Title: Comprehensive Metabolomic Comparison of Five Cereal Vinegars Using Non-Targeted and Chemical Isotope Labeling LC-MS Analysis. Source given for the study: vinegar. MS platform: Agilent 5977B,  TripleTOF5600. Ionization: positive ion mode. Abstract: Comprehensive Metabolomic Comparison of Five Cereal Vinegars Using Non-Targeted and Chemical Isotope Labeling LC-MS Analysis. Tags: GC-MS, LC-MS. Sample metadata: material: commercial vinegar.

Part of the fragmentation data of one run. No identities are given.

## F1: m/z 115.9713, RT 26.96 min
55.0582 = 8%
55.9371 = 22%
56.9665 = 5%
57.0727 = 9%
57.9375 = 12%
59.0517 = 6%
68.0550 = 4%
70.0667 = 100%
71.9312 = 7%
74.9337 = 4%
74.9398 = 9%

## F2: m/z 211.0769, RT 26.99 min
56.9649 = 12%
68.0538 = 16%
70.0669 = 100%
71.9274 = 17%
72.0504 = 12%
77.0415 = 18%
86.0983 = 40%
98.0620 = 36%
100.9917 = 12%
119.0772 = 11%
127.0511 = 14%
138.1283 = 33%
151.8984 = 29%
153.0622 = 15%
154.0748 = 35%
183.1484 = 30%
193.0708 = 14%
194.1233 = 14%

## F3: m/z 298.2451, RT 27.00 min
73.0470 = 7%
74.0510 = 5%
81.0747 = 4%
180.0016 = 4%
191.0011 = 5%
192.0017 = 18%
203.9949 = 6%
206.0151 = 12%
207.0329 = 7%
208.0285 = 14%
208.0432 = 5%
248.9947 = 11%
249.9892 = 50%
265.0154 = 6%
266.0194 = 47%
282.0508 = 100%

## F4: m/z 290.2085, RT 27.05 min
56.9634 = 5%
74.0600 = 15%
84.9606 = 6%
88.0783 = 20%
94.0712 = 9%
98.9774 = 4%
122.0780 = 10%
140.9159 = 11%
145.8558 = 22%
148.0888 = 15%
148.9953 = 18%
156.8905 = 19%
190.8612 = 17%
230.9308 = 14%
242.2436 = 100%
272.1549 = 25%
272.1642 = 20%

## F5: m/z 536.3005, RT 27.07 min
73.0520 = 7%
105.0677 = 7%
147.0623 = 25%
221.0822 = 6%
248.9900 = 9%
265.0150 = 15%
281.0499 = 100%
326.9628 = 30%
341.0253 = 9%
415.0331 = 28%
503.0956 = 18%
503.1194 = 15%
519.1518 = 6%

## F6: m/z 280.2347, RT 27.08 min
65.0399 = 10%
77.0417 = 5%
93.0334 = 6%
121.0217 = 10%
122.0283 = 7%
149.0220 = 100%
150.0241 = 68%
201.0432 = 21%
202.0417 = 15%
202.0514 = 11%

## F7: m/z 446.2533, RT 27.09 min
73.0469 = 9%
107.0873 = 15%
119.0850 = 100%
135.0810 = 47%
281.1307 = 53%
415.2133 = 7%
415.2277 = 14%
446.2498 = 11%

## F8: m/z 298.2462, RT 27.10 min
67.0589 = 8%
71.0507 = 8%
71.0852 = 10%
74.0508 = 14%
79.0590 = 11%
82.0769 = 11%
96.0874 = 21%
123.1186 = 8%
191.0086 = 23%
191.9958 = 23%
204.0034 = 10%
206.0068 = 17%
208.0211 = 7%
249.9882 = 91%
266.0222 = 29%
266.0403 = 16%
280.2404 = 54%
282.0568 = 100%

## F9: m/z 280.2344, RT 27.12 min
57.0709 = 5%
65.0395 = 9%
66.0452 = 6%
67.0522 = 4%
77.0392 = 5%
121.0284 = 19%
122.0294 = 4%
122.0353 = 7%
149.0233 = 93%
150.0269 = 100%
152.0566 = 6%
173.0562 = 7%
201.0407 = 29%
202.0521 = 28%

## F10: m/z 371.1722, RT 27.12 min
73.0486 = 27%
129.0558 = 8%
133.0139 = 6%
149.0439 = 6%
191.0033 = 6%
206.9909 = 4%
207.0301 = 6%
222.9386 = 11%
248.9865 = 19%
250.9697 = 47%
265.0192 = 5%
265.0299 = 6%
266.9991 = 100%
281.0507 = 28%
355.0714 = 34%

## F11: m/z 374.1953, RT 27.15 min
143.0869 = 17%
171.0772 = 16%
188.1049 = 17%
200.0986 = 22%
200.1086 = 26%
250.9727 = 20%
251.9847 = 15%
252.9624 = 39%
253.9662 = 30%
256.1701 = 100%
268.9989 = 34%
269.9869 = 32%
270.0070 = 81%
282.0498 = 26%
284.0453 = 16%
284.0525 = 26%
358.0656 = 59%
358.0891 = 18%

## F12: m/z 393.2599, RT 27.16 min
149.0246 = 85%
150.0248 = 100%
151.0255 = 38%
169.0381 = 18%
173.0347 = 14%
281.1570 = 24%
281.1759 = 12%
311.1731 = 48%
376.2635 = 20%

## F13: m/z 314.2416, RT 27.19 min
73.0433 = 17%
79.0532 = 19%
81.0433 = 27%
81.0696 = 18%
91.0564 = 22%
119.0887 = 29%
156.8876 = 25%
168.8742 = 13%
185.1156 = 14%
214.9112 = 15%
248.9837 = 42%
254.8769 = 21%
265.0184 = 63%
278.2112 = 34%
279.1971 = 17%
281.0447 = 100%
281.0533 = 57%
297.2431 = 17%

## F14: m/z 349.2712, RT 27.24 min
91.0530 = 33%
204.8349 = 3%
349.2738 = 100%

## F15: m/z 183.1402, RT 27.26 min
55.9360 = 17%
56.9449 = 100%
72.9402 = 10%
80.9747 = 13%
82.0724 = 8%
96.9363 = 6%
97.9677 = 34%
98.9875 = 8%
105.0319 = 17%
115.0508 = 12%
128.0440 = 6%
168.0651 = 7%

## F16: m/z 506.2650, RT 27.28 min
135.0801 = 43%
149.0989 = 26%
161.1336 = 72%
174.1121 = 26%
175.1060 = 14%
187.1127 = 22%
189.1194 = 25%
189.1364 = 14%
191.1440 = 100%
201.1262 = 30%
232.1330 = 48%
265.1269 = 13%
293.1969 = 14%
318.1461 = 23%
318.1609 = 14%
321.1711 = 14%
450.1987 = 11%
506.2676 = 15%

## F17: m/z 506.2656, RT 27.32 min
105.0680 = 13%
135.0799 = 24%
149.0944 = 15%
161.1292 = 21%
174.1056 = 5%
189.1273 = 39%
191.1426 = 100%
318.1346 = 29%
321.1990 = 7%
377.2348 = 24%

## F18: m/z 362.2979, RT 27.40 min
67.0579 = 60%
91.0570 = 18%
129.0687 = 65%
147.0775 = 79%
149.1304 = 23%
163.1092 = 94%
327.1954 = 100%
344.3075 = 34%

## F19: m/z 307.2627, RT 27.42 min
67.0585 = 15%
82.9921 = 100%
161.0179 = 46%
219.8621 = 54%

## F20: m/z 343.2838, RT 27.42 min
54.8881 = 29%
73.0279 = 100%
101.0218 = 78%

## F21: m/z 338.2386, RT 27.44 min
60.0843 = 15%
81.0357 = 9%
91.0548 = 14%
110.9800 = 5%
127.9609 = 22%
171.1416 = 13%
293.1102 = 100%
297.0424 = 17%
297.1421 = 17%
297.1531 = 25%
320.1714 = 35%

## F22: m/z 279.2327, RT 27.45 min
65.0402 = 5%
121.0290 = 11%
149.0238 = 100%
201.0475 = 20%

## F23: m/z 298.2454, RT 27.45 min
73.0463 = 11%
134.0248 = 9%
205.0276 = 15%
206.0189 = 7%
208.0404 = 26%
249.9841 = 70%
249.9975 = 20%
266.0272 = 64%
282.0304 = 11%
282.0561 = 100%

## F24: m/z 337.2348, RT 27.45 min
156.8902 = 100%

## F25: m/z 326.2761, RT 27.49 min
55.0568 = 7%
59.0523 = 9%
67.0614 = 16%
69.0724 = 15%
98.9911 = 8%
105.0694 = 12%
122.1053 = 17%
140.0457 = 21%
152.0626 = 29%
167.0604 = 99%
175.1322 = 21%
187.8523 = 16%
203.8524 = 17%
262.2292 = 13%
266.8889 = 13%
280.1430 = 100%
326.2781 = 21%

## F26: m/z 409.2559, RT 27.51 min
149.0116 = 5%
190.8856 = 2%
319.2216 = 33%
350.2037 = 2%
409.2574 = 100%

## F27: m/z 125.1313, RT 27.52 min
55.0583 = 5%
55.9390 = 23%
56.9639 = 5%
57.9374 = 100%
71.9553 = 15%
79.0597 = 4%
83.9386 = 27%
84.9349 = 7%
84.9613 = 26%
98.9702 = 18%

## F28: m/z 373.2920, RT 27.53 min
73.0490 = 32%
75.0449 = 8%
147.0614 = 6%
178.9664 = 12%
180.9659 = 6%
224.9339 = 10%
248.9863 = 8%
250.9664 = 8%
250.9852 = 17%
252.9661 = 46%
266.0187 = 6%
266.9920 = 13%
267.0113 = 17%
267.9943 = 9%
268.9976 = 100%
283.0544 = 6%
356.0766 = 10%
357.0714 = 55%

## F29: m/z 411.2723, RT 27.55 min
311.1703 = 18%
370.2701 = 15%
411.2741 = 100%

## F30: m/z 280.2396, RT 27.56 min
57.0738 = 5%
58.0773 = 5%
65.0390 = 7%
93.0337 = 6%
121.0310 = 14%
122.0294 = 7%
130.0770 = 4%
142.0677 = 6%
149.0238 = 100%
150.0249 = 75%
156.8858 = 4%
201.0383 = 8%
201.0500 = 6%
202.0478 = 20%
202.0589 = 11%

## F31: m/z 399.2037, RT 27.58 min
111.0408 = 5%
223.0646 = 12%
241.0713 = 11%
255.1995 = 8%
317.1761 = 11%
335.1859 = 25%
353.2031 = 100%
399.1992 = 18%

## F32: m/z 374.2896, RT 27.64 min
73.0481 = 36%
75.0482 = 8%
81.0681 = 8%
84.9606 = 11%
251.9777 = 14%
252.9666 = 33%
253.0093 = 5%
253.9523 = 21%
253.9748 = 33%
268.0107 = 39%
268.9851 = 15%
268.9949 = 5%
269.9904 = 100%
283.0410 = 10%
293.2451 = 30%
303.2329 = 10%
358.0675 = 96%

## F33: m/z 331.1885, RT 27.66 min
95.0842 = 6%
98.9844 = 100%
160.9922 = 8%
195.0546 = 17%
295.0213 = 11%
313.0429 = 87%

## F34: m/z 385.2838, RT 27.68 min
57.0737 = 3%
59.0536 = 3%
98.9837 = 9%
135.0585 = 6%
174.9906 = 5%
198.8898 = 5%
385.2850 = 100%

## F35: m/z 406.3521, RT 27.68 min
83.0836 = 22%
133.1000 = 7%
137.1015 = 14%
145.0910 = 22%
171.9789 = 32%
215.1222 = 27%
279.2292 = 100%
281.2500 = 10%
307.2579 = 75%
325.2798 = 44%
343.2674 = 23%

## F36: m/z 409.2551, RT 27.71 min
69.0363 = 4%
84.9619 = 3%
99.0387 = 6%
187.0338 = 4%
213.0098 = 6%
217.0472 = 6%
217.0560 = 2%
220.8215 = 9%
255.0255 = 5%
261.0430 = 2%
319.2235 = 44%
363.1090 = 5%
368.0970 = 8%
371.0610 = 11%
391.0721 = 9%
409.2491 = 100%

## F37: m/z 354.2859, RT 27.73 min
57.0710 = 8%
57.0772 = 5%
59.0510 = 56%
83.0900 = 15%
87.0498 = 10%
101.0975 = 11%
103.0773 = 100%
119.0778 = 15%
175.1357 = 11%
204.8335 = 5%

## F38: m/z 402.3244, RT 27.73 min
81.0737 = 6%
111.0795 = 78%
127.0819 = 10%
214.9151 = 5%
241.0511 = 10%
307.2589 = 100%
349.2269 = 6%
367.2771 = 18%

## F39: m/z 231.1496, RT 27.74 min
55.9369 = 48%
56.9442 = 8%
71.9318 = 5%
77.0368 = 29%
79.0527 = 5%
84.9577 = 37%
92.0522 = 5%
96.9599 = 22%
98.9839 = 22%
117.9394 = 6%
141.0742 = 26%
154.9957 = 28%
156.8831 = 28%
159.0959 = 7%
187.0772 = 23%
187.0859 = 35%
188.0940 = 82%
231.1508 = 100%

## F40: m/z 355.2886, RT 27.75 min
59.0543 = 14%
73.0501 = 30%
91.0520 = 6%
103.0784 = 80%
152.0556 = 18%
164.1481 = 12%
165.0669 = 20%
171.1175 = 16%
178.9664 = 32%
196.0913 = 13%
200.8619 = 9%
229.0274 = 14%
242.1007 = 15%
250.9662 = 35%
250.9795 = 15%
254.8632 = 20%
266.9940 = 100%
272.8816 = 10%

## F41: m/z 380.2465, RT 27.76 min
102.1255 = 22%
118.9963 = 2%
198.9067 = 12%
249.0171 = 7%
380.2420 = 100%

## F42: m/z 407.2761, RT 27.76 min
260.8437 = 5%
264.8144 = 1%
347.2707 = 6%
407.2755 = 100%

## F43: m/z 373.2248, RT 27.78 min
73.0479 = 33%
74.0499 = 5%
75.0459 = 7%
192.9971 = 6%
224.9352 = 10%
249.9866 = 4%
250.9822 = 28%
251.9662 = 17%
252.9641 = 41%
265.0241 = 5%
267.0116 = 27%
267.9992 = 14%
268.9969 = 100%
283.0509 = 16%
287.0042 = 10%
355.0785 = 4%
357.0657 = 70%

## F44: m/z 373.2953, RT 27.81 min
73.0488 = 24%
74.0483 = 7%
75.0455 = 7%
178.9577 = 7%
180.9542 = 8%
192.9862 = 4%
224.9305 = 12%
250.9640 = 4%
250.9861 = 25%
251.9625 = 12%
252.9657 = 60%
267.0037 = 23%
267.9954 = 18%
268.9972 = 100%
282.0515 = 5%
283.0490 = 20%
357.0715 = 47%

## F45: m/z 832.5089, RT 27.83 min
121.0595 = 3%
177.1079 = 4%
269.1494 = 13%
355.0732 = 5%
815.4490 = 35%
832.5208 = 100%

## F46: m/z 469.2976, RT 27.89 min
105.0694 = 100%

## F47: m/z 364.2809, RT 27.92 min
71.9534 = 34%
86.0993 = 37%
149.0211 = 65%
212.0595 = 58%
217.0562 = 78%
218.0580 = 39%
230.8964 = 20%
273.0007 = 44%
279.0781 = 44%
279.0961 = 100%
346.3072 = 50%

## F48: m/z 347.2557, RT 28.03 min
55.0608 = 1%
56.9677 = 4%
67.0586 = 1%
69.0341 = 1%
84.9607 = 3%
129.0168 = 3%
155.8632 = 7%
173.0541 = 4%
227.8849 = 2%
279.0934 = 7%
347.2516 = 100%

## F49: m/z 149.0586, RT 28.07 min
51.0267 = 11%
55.9327 = 5%
57.9408 = 14%
65.0412 = 100%
71.9300 = 13%
77.0415 = 20%
80.0300 = 16%
80.0521 = 8%
91.0563 = 6%
93.0335 = 18%
93.0409 = 9%
105.0335 = 9%
121.0300 = 54%

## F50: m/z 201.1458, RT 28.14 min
55.9344 = 18%
55.9380 = 44%
56.9460 = 72%
68.9725 = 14%
70.9597 = 10%
72.9355 = 28%
77.0406 = 11%
96.9641 = 8%
97.9667 = 100%
100.9292 = 18%
131.0840 = 14%
141.9557 = 34%

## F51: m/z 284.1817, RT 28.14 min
72.9402 = 8%
77.0385 = 23%
105.0337 = 43%
149.0588 = 100%
201.8695 = 14%
214.8917 = 14%

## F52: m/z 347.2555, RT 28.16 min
56.9687 = 5%
143.8595 = 12%
151.0765 = 16%
172.8624 = 17%
246.8539 = 5%
258.8283 = 21%
279.1064 = 22%
301.0106 = 23%
347.2542 = 100%

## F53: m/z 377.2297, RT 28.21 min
135.0068 = 31%
149.0218 = 100%
182.9330 = 36%
215.9032 = 39%

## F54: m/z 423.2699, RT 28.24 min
207.0179 = 26%
261.0581 = 59%
331.1977 = 100%

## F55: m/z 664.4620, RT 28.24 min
73.0671 = 9%
147.0971 = 52%
189.1292 = 18%
245.1849 = 26%
258.1442 = 38%
555.3892 = 98%
647.4332 = 100%

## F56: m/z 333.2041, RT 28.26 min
65.0405 = 22%
98.9853 = 100%
130.9304 = 24%
132.9038 = 16%
139.8807 = 8%
156.8813 = 78%
159.0229 = 9%
166.9680 = 9%
178.9607 = 19%
196.9697 = 29%

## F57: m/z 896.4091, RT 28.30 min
69.0322 = 1%
155.0685 = 15%
241.1121 = 11%
327.1393 = 1%
345.1605 = 3%
363.1646 = 5%
517.2128 = 4%
517.2427 = 8%
603.2421 = 4%
603.2768 = 4%
793.3148 = 7%
793.3645 = 5%
879.3517 = 19%
879.3937 = 24%
896.4194 = 100%

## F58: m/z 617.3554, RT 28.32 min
135.0789 = 6%
135.0838 = 12%
191.1434 = 60%
318.1400 = 5%
452.2212 = 66%
508.2806 = 100%

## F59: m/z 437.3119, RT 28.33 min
57.0711 = 10%
207.1167 = 33%
224.1286 = 8%
303.1178 = 35%
308.1974 = 92%
374.2356 = 17%
374.2477 = 25%
392.2581 = 100%

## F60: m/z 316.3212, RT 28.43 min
55.0578 = 22%
84.9593 = 37%
88.0755 = 37%
93.0652 = 19%
106.0902 = 61%
127.8899 = 22%
140.9144 = 94%
156.8920 = 50%
185.9651 = 81%
200.9170 = 28%
267.2022 = 65%
283.0515 = 100%
